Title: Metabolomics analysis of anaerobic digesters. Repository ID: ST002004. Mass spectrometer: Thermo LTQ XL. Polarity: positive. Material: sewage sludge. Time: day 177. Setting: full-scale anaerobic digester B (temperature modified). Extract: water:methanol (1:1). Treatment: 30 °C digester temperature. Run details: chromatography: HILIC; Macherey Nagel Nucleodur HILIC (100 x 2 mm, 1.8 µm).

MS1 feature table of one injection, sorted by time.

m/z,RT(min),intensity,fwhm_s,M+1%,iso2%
165.109,8.70,7.9e4,11,-,-
316.222,8.70,3.6e4,11,-,-
268.097,8.71,2.4e4,21,-,-
455.347,8.71,2.1e4,19,44,-
309.098,8.71,1.3e4,16,-,-
499.373,8.71,8.8e3,13,-,-
64.015,8.74,4.0e5,7,-,-
60.044,8.74,3.6e5,11,-,-
555.352,8.74,1.6e4,10,61,-
207.159,8.74,1.0e4,48,-,-
182.031,8.74,1.0e4,53,-,-
166.113,8.74,9.9e3,19,-,-
273.030,8.74,9.4e3,9,-,-
126.021,8.76,3.6e4,29,-,-
112.895,8.76,2.5e4,4,-,-
266.156,8.76,1.6e4,27,-,-
293.127,8.76,1.0e4,14,-,-
507.327,8.76,9.7e3,31,-,-
565.817,8.76,7.7e3,18,-,-
256.973,8.77,8.2e3,11,-,-
132.101,8.79,1.7e5,3,-,-
318.202,8.79,1.8e4,13,-,-
107.055,8.79,1.0e4,23,-,-
164.107,8.80,3.7e4,18,-,-
286.122,8.80,1.8e4,9,-,-
187.036,8.80,1.3e4,12,-,-
541.337,8.80,8.8e3,17,-,-
153.032,8.82,1.9e4,22,-,-
326.065,8.82,1.8e4,20,-,-
342.238,8.82,8.0e3,18,-,-
217.154,8.83,7.0e4,10,13,-
268.098,8.83,1.7e4,10,-,-
130.108,8.83,1.1e4,9,-,-
345.213,8.85,9.2e3,11,-,-
280.129,8.85,8.3e3,13,-,-
577.365,8.86,1.6e4,8,-,-
86.096,8.88,6.9e4,24,-,-
373.244,8.88,1.4e4,18,-,-
286.099,8.88,7.7e3,6,-,-
64.015,8.91,3.2e5,6,2,-
74.096,8.91,9.8e4,13,-,-
274.273,8.91,4.1e4,4,-,-
60.055,8.91,2.3e4,8,-,-
701.493,8.91,2.1e4,7,-,-
463.302,8.91,1.7e4,24,-,-
126.022,8.91,1.6e4,8,-,-
587.829,8.92,1.7e4,11,-,-
83.060,8.92,8.0e3,18,-,-
286.120,8.94,2.3e4,16,-,-
237.123,8.94,1.9e4,11,-,-
599.378,8.94,1.4e4,14,-,-
289.113,8.95,1.0e4,40,-,-
251.105,8.95,9.1e3,7,-,-
96.921,8.97,1.5e4,5,-,-
288.117,8.97,1.4e4,28,-,-
59.063,8.97,7.7e3,7,-,-
164.113,8.98,2.5e4,14,-,-
288.116,8.98,1.6e4,23,-,-
59.047,8.98,1.0e4,4,-,-
599.880,8.98,9.9e3,8,-,-
81.987,9.00,3.6e4,6,-,-
253.118,9.00,1.4e4,7,-,-
359.228,9.00,1.2e4,42,-,-
215.139,9.00,9.1e3,19,-,-
413.275,9.00,8.0e3,10,-,-
288.191,9.01,2.0e4,8,-,-
273.030,9.01,8.7e3,14,-,-
563.349,9.01,8.5e3,9,-,-
181.028,9.03,1.7e5,102,-,-
105.042,9.03,1.2e4,34,-,-
419.277,9.03,1.1e4,7,-,-
233.149,9.04,1.2e5,12,9,-
268.097,9.04,3.0e4,13,-,-
60.057,9.04,1.3e4,11,-,-
98.975,9.04,1.3e4,9,-,-
139.050,9.04,1.0e4,19,-,-
609.844,9.04,9.4e3,11,-,-
621.393,9.06,1.3e4,4,-,-
507.328,9.06,1.1e4,19,-,-
158.996,9.07,6.0e4,14,-,-
406.202,9.07,9.2e3,24,-,-
60.044,9.09,3.2e5,15,-,-
158.012,9.09,2.5e4,72,-,-
247.166,9.09,1.0e4,31,-,-
275.109,9.09,9.7e3,15,-,-
221.095,9.10,1.3e4,9,-,-
158.985,9.10,8.1e3,24,-,-
162.148,9.12,7.7e3,11,-,-
165.965,9.12,7.7e3,7,-,-
123.091,9.13,3.2e5,18,-,-
319.136,9.13,1.3e4,20,-,-
60.044,9.15,3.0e5,8,-,-
178.125,9.15,2.5e4,11,-,-
164.106,9.15,2.2e4,15,-,-
98.975,9.15,1.4e4,7,-,-
286.102,9.15,1.0e4,11,-,-
116.081,9.15,8.1e3,9,-,-
96.921,9.19,1.4e4,8,-,-
335.110,9.19,1.1e4,16,-,-
286.121,9.24,2.3e4,22,-,-
294.929,9.24,1.7e4,44,-,-
643.407,9.24,1.3e4,5,-,-
382.028,9.24,1.1e4,80,-,-
203.138,9.25,1.6e5,11,-,-
153.089,9.25,5.3e4,9,-,-
178.125,9.25,2.7e4,10,-,-
297.991,9.25,1.5e4,56,-,-
499.373,9.25,1.1e4,33,-,-
269.100,9.25,7.6e3,12,-,-
325.072,9.27,3.2e4,10,-,-
256.964,9.27,1.0e4,62,-,-
207.158,9.27,1.0e4,14,-,-
198.950,9.27,8.0e3,14,-,-
182.080,9.28,5.4e4,13,-,-
60.349,9.28,8.9e3,69,-,-
286.107,9.30,3.2e4,21,-,-
326.065,9.30,2.7e4,8,-,-
179.034,9.30,1.1e4,31,-,-
345.170,9.31,1.7e4,11,-,-
316.985,9.31,1.3e4,48,-,-
286.098,9.31,1.2e4,10,-,-
202.969,9.31,1.1e4,36,-,-
206.046,9.31,7.7e3,28,-,-
150.058,9.33,6.2e4,13,-,-
479.277,9.33,2.0e4,13,-,-
60.057,9.33,1.3e4,18,-,-
223.107,9.33,8.9e3,11,-,-
180.978,9.34,5.0e4,57,-,-
348.052,9.34,1.5e4,31,-,-
290.170,9.34,1.1e4,12,-,-
80.993,9.34,1.0e4,27,-,-
98.975,9.36,1.1e4,20,-,-
179.048,9.37,4.6e4,19,-,-
268.097,9.37,2.5e4,12,-,-
266.156,9.39,1.6e4,25,-,-
114.091,9.39,1.1e4,15,-,-
354.941,9.39,1.1e4,40,-,-
59.066,9.39,8.6e3,5,-,-
338.967,9.40,1.1e4,53,-,-
60.044,9.42,3.3e5,14,-,-
363.162,9.42,1.3e4,16,-,-
96.921,9.42,1.2e4,38,-,-
237.090,9.42,1.2e4,17,-,-
140.001,9.43,1.9e5,73,-,-
165.109,9.43,7.8e4,14,-,-
122.964,9.43,7.7e3,30,-,-
379.136,9.45,1.6e4,13,-,-
217.004,9.45,1.1e4,22,-,-
114.091,9.45,9.7e3,11,-,-
222.004,9.46,1.8e4,46,-,-
567.327,9.46,1.4e4,20,-,-
498.363,9.46,1.3e4,9,-,-
83.060,9.46,1.2e4,29,-,-
411.321,9.46,1.1e4,20,-,-
287.036,9.48,4.7e4,18,-,-
189.123,9.48,2.9e4,13,-,-
304.063,9.48,2.1e4,6,-,-
330.042,9.48,1.8e4,20,-,-
104.107,9.48,1.0e4,43,-,-
60.044,9.49,3.4e5,5,-,-
123.091,9.49,1.9e5,11,-,-
120.966,9.49,1.5e5,56,-,-
170.128,9.49,1.1e5,29,9,-
192.141,9.49,7.8e4,62,-,-
81.987,9.49,4.3e4,20,-,-
112.896,9.49,1.6e4,4,-,-
223.074,9.49,1.5e4,13,-,-
262.981,9.49,1.2e4,62,-,-
146.093,9.49,1.0e4,14,-,-
136.940,9.51,2.1e5,28,-,-
196.952,9.51,8.7e4,43,-,-
117.113,9.51,3.2e4,10,-,-
183.047,9.51,1.3e4,12,-,-
268.097,9.52,2.9e4,6,-,-
256.973,9.52,2.2e4,17,-,-
246.144,9.52,1.2e4,18,-,-
243.287,9.52,7.9e3,8,-,-
165.109,9.54,9.8e4,9,-,-
104.992,9.54,5.4e4,60,-,-
164.115,9.54,1.5e4,7,-,-
523.301,9.55,1.7e4,32,-,-
423.162,9.55,1.3e4,9,-,-
346.051,9.55,1.2e4,32,-,-
315.031,9.55,8.8e3,16,-,-
219.133,9.57,8.4e4,14,11,-
204.141,9.57,2.3e4,43,-,-
199.180,9.57,9.3e3,13,-,-
214.083,9.57,8.2e3,29,-,-
112.895,9.58,2.6e4,10,-,-
289.114,9.58,1.4e4,10,-,-
237.978,9.58,9.6e3,16,-,-
467.188,9.58,8.5e3,13,-,-
326.066,9.60,3.8e4,34,-,-
164.106,9.60,3.1e4,16,-,-
290.170,9.60,1.2e4,25,-,-
269.100,9.60,1.0e4,14,-,-
278.955,9.61,2.5e4,29,-,-
138.938,9.61,2.2e4,53,-,-
398.002,9.61,1.3e4,39,-,-
391.284,9.61,1.1e4,16,-,-
88.075,9.63,1.2e5,49,-,-
286.107,9.63,3.3e4,14,-,-
430.302,9.63,1.4e4,11,-,-
114.091,9.63,1.1e4,16,-,-
364.284,9.64,2.1e4,11,-,-
267.171,9.64,7.8e3,7,-,-
165.109,9.66,1.3e5,9,-,-
201.026,9.66,3.3e4,53,-,-
274.175,9.66,1.9e4,13,-,-
117.113,9.66,1.6e4,6,-,-
306.263,9.66,9.3e3,9,-,-
277.104,9.66,9.1e3,17,-,-
123.091,9.67,2.0e5,15,-,-
145.108,9.67,3.7e4,8,-,-
104.107,9.67,1.1e4,8,-,-
114.893,9.67,7.7e3,43,-,-
74.096,9.69,1.4e5,42,-,-
203.138,9.69,1.1e5,13,-,-
286.120,9.69,3.5e4,9,-,-
218.033,9.69,3.4e4,52,-,-
81.987,9.70,4.6e4,5,-,-
98.975,9.70,1.2e4,6,-,-
479.275,9.72,2.5e4,36,-,-
240.999,9.72,2.0e4,51,-,-
327.028,9.72,1.1e4,15,-,-
411.320,9.72,9.6e3,11,-,-
219.017,9.73,6.7e4,53,-,-
279.158,9.73,1.3e4,10,-,-
180.987,9.73,8.7e3,27,-,-
100.112,9.73,8.6e3,14,-,-
165.106,9.73,8.1e3,9,-,-
305.047,9.75,9.5e4,18,-,-
199.038,9.75,3.2e4,55,-,-
333.061,9.75,2.6e4,8,-,-
609.175,9.75,1.8e4,17,-,-
286.098,9.75,1.3e4,28,-,-
241.049,9.75,1.2e4,20,-,-
179.048,9.75,8.3e3,13,-,-
155.154,9.75,7.9e3,9,-,-
60.044,9.76,3.7e5,9,-,-
322.073,9.76,6.4e4,15,-,-
326.067,9.76,3.9e4,26,19,-
316.063,9.76,3.6e4,10,-,-
309.098,9.76,3.6e4,22,-,-
370.013,9.76,2.5e4,17,-,-
105.042,9.76,2.1e4,21,-,-
435.250,9.76,1.9e4,30,-,-
164.103,9.76,1.7e4,6,-,-
260.043,9.76,1.7e4,9,-,-
164.102,9.76,1.6e4,40,-,-
218.943,9.76,1.4e4,26,-,-
221.095,9.76,1.1e4,15,-,-
507.327,9.76,9.6e3,39,-,-
207.159,9.76,9.1e3,33,-,-
362.269,9.76,8.6e3,11,-,-
325.072,9.78,5.3e4,33,-,-
349.084,9.78,3.6e4,16,-,-
310.091,9.78,2.5e4,20,-,-
354.039,9.78,1.7e4,14,-,-
286.128,9.78,1.5e4,14,-,-
593.201,9.78,1.5e4,24,-,-
204.015,9.78,1.2e4,50,-,-
144.981,9.78,9.7e3,14,-,-
158.984,9.78,8.9e3,17,-,-
185.128,9.78,8.4e3,9,-,-
72.080,9.79,2.0e4,13,-,-
334.053,9.79,1.9e4,17,-,-
343.002,9.79,1.7e4,16,-,-
308.095,9.81,3.8e5,38,-,-
384.081,9.81,2.4e4,41,-,-
81.044,9.81,1.1e4,13,-,-
332.057,9.82,2.4e5,17,-,-
136.940,9.82,2.0e5,16,-,-
288.117,9.82,2.5e4,17,-,-
212.086,9.82,2.2e4,36,-,-
122.964,9.82,1.1e4,6,-,-
299.036,9.82,9.4e3,19,-,-
480.279,9.82,8.3e3,18,-,-
131.162,9.82,8.1e3,13,-,-
553.206,9.82,7.9e3,22,-,-
345.169,9.84,1.9e4,10,-,-
176.139,9.85,2.4e5,6,-,-
164.106,9.87,4.8e4,6,-,-
171.148,9.87,4.2e4,48,-,-
224.069,9.87,3.9e4,17,-,-
286.106,9.87,3.7e4,27,-,-
205.118,9.87,1.5e4,16,-,-
289.112,9.87,1.5e4,45,-,-
306.263,9.87,1.1e4,11,-,-
222.152,9.87,1.0e4,37,-,-
200.026,9.87,8.7e3,6,-,-
60.044,9.88,3.8e5,5,-,-
181.028,9.88,1.1e5,11,9,-
325.072,9.88,6.0e4,6,-,-
178.125,9.88,3.6e4,34,-,-
260.160,9.88,3.1e4,20,-,-
246.144,9.88,1.8e4,12,-,-
59.061,9.88,1.7e4,7,-,-
124.086,9.88,9.2e3,12,-,-
567.328,9.88,7.9e3,10,-,-
176.139,9.90,3.0e5,4,-,-
105.042,9.90,1.2e4,7,-,-
294.929,9.90,1.0e4,5,-,-
123.091,9.91,1.7e5,8,-,-
309.098,9.91,2.7e4,11,-,-
156.041,9.93,1.2e4,6,-,-
260.044,9.93,8.3e3,6,-,-
177.142,9.94,1.2e4,19,-,-
202.154,9.96,1.5e4,6,-,-
263.178,9.97,9.4e4,4,-,-
281.189,9.97,7.2e4,4,-,-
247.057,9.97,6.6e4,8,-,-
449.216,9.97,5.5e4,4,-,-
325.073,9.97,3.9e4,4,-,-
326.068,9.97,3.3e4,7,-,-
197.058,9.97,3.1e4,14,-,-
363.005,9.97,1.7e4,4,-,-
286.127,9.97,1.3e4,15,-,-
165.109,9.99,2.6e5,8,4,-
146.093,9.99,2.5e4,5,-,-
364.091,9.99,1.9e4,43,-,-
162.112,9.99,1.4e4,6,-,-
60.044,10.00,3.4e5,5,-,-
303.055,10.00,9.3e4,17,-,-
144.101,10.00,5.6e4,5,-,-
246.206,10.00,3.3e4,20,-,-
222.112,10.00,2.3e4,5,-,-
330.151,10.00,1.6e4,4,-,-
361.120,10.00,1.5e4,23,-,-
285.973,10.00,8.4e3,24,-,-
268.096,10.02,3.9e4,6,-,-
320.074,10.02,1.9e4,11,-,-
269.102,10.02,1.3e4,11,-,-
343.023,10.02,1.2e4,4,-,-
303.049,10.03,4.0e4,10,-,-
303.039,10.03,2.7e4,19,-,-
324.085,10.06,8.3e3,11,-,-
605.127,10.08,3.0e5,9,13,18
268.103,10.08,8.7e4,30,-,-
321.090,10.08,4.7e4,10,-,-
458.349,10.08,2.3e4,6,-,-
630.668,10.08,2.0e4,6,-,-
82.096,10.08,1.7e4,4,-,-
146.094,10.09,1.3e4,10,-,-
303.052,10.10,5.5e4,8,-,-
307.059,10.10,2.6e4,13,-,-
362.104,10.10,1.5e4,12,-,-
303.050,10.12,5.8e4,13,-,-
303.092,10.12,3.3e4,20,-,-
288.116,10.12,2.6e4,26,-,-
320.069,10.12,1.9e4,8,-,-
319.928,10.12,1.6e4,11,-,-
304.078,10.12,1.6e4,11,-,-
303.025,10.12,1.4e4,6,-,-
303.083,10.13,6.2e4,13,-,-
286.106,10.13,5.2e4,19,-,-
320.079,10.13,3.1e4,13,-,-
414.321,10.13,3.1e4,20,29,-
320.112,10.13,3.0e4,10,-,-
320.077,10.13,2.3e4,11,-,-
401.035,10.13,1.6e4,25,-,-
303.098,10.13,1.5e4,9,-,-
391.284,10.13,1.4e4,8,-,-
303.081,10.15,5.2e4,19,-,-
343.018,10.15,2.5e4,32,-,-
286.100,10.15,2.1e4,7,-,-
458.347,10.16,2.8e4,21,-,-
286.094,10.18,1.2e4,8,-,-
189.123,10.19,5.2e4,12,-,-
101.071,10.19,3.5e4,11,-,-
370.295,10.19,2.9e4,18,-,-
150.094,10.19,1.6e4,13,-,-
303.078,10.21,9.2e4,17,-,-
286.102,10.21,2.7e4,11,-,-
303.096,10.21,2.5e4,15,-,-
164.099,10.21,1.6e4,10,-,-
164.170,10.21,1.5e4,8,-,-
286.183,10.21,1.2e4,11,-,-
286.044,10.21,1.2e4,13,-,-
60.044,10.22,2.8e5,5,-,-
165.109,10.22,2.3e5,7,-,-
288.109,10.22,2.2e5,55,-,-
104.106,10.24,1.3e4,21,-,-
222.112,10.24,1.1e4,18,-,-
164.116,10.25,3.2e4,18,-,-
502.372,10.25,1.9e4,22,-,-
269.097,10.25,1.3e4,13,-,-
207.159,10.25,1.2e4,8,-,-
60.044,10.27,3.4e5,5,-,-
277.052,10.27,3.4e4,12,-,-
199.180,10.27,1.1e4,22,-,-
341.023,10.28,3.7e5,32,8,-
164.106,10.28,7.4e4,13,-,-
268.098,10.28,5.5e4,8,-,-
303.051,10.28,4.2e4,9,-,-
643.084,10.28,2.2e4,28,-,-
166.114,10.28,1.7e4,19,-,-
151.096,10.28,1.4e4,22,-,-
459.350,10.28,1.0e4,6,-,-
124.095,10.28,9.4e3,18,-,-
